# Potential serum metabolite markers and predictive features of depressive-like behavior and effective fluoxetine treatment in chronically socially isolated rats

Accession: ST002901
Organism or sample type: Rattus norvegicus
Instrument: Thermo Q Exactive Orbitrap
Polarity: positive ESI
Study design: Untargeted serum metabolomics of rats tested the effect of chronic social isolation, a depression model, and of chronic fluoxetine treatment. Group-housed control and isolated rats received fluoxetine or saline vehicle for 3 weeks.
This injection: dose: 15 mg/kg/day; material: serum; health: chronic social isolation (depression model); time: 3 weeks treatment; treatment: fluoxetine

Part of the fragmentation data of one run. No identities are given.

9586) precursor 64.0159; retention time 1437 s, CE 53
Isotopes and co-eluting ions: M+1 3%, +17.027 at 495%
Ion m/z | Relative intensity
:-: | :-:
50.488 | 100
51.270 | 97
52.962 | 94
54.385 | 93
56.940 | 86
56.699 | 86

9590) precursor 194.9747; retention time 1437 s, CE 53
Ion m/z | Relative intensity
:-: | :-:
89.060 | 100
109.959 | 80
70.942 | 45
67.938 | 39
101.075 | 38
60.011 | 36

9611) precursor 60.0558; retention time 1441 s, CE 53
Ion m/z | Relative intensity
:-: | :-:
60.056 | 100
60.081 | 25
60.045 | 21

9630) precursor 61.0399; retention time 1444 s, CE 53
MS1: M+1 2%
Ion m/z | Relative intensity
:-: | :-:
61.040 | 100

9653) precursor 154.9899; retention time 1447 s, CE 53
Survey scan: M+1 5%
Ion m/z | Relative intensity
:-: | :-:
72.937 | 100
114.091 | 37
82.620 | 36

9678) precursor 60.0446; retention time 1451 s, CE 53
Ion m/z | Relative intensity
:-: | :-:
60.056 | 100
60.081 | 29
60.045 | 24

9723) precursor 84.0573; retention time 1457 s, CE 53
Ion m/z | Relative intensity
:-: | :-:
56.050 | 100

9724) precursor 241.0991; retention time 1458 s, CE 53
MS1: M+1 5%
Ion m/z | Relative intensity
:-: | :-:
128.016 | 100
127.013 | 91
241.100 | 26
60.078 | 12
51.057 | 11

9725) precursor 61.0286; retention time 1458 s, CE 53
Ion m/z | Relative intensity
:-: | :-:
53.047 | 100
53.538 | 89

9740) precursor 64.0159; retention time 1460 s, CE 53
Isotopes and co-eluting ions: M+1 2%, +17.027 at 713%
Ion m/z | Relative intensity
:-: | :-:
64.019 | 100
57.754 | 65
55.946 | 62

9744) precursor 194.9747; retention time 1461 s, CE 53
Ion m/z | Relative intensity
:-: | :-:
71.940 | 100
89.060 | 82
158.137 | 52
146.854 | 49
53.908 | 40

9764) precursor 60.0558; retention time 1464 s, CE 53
Ion m/z | Relative intensity
:-: | :-:
60.056 | 100
60.081 | 25
60.045 | 22
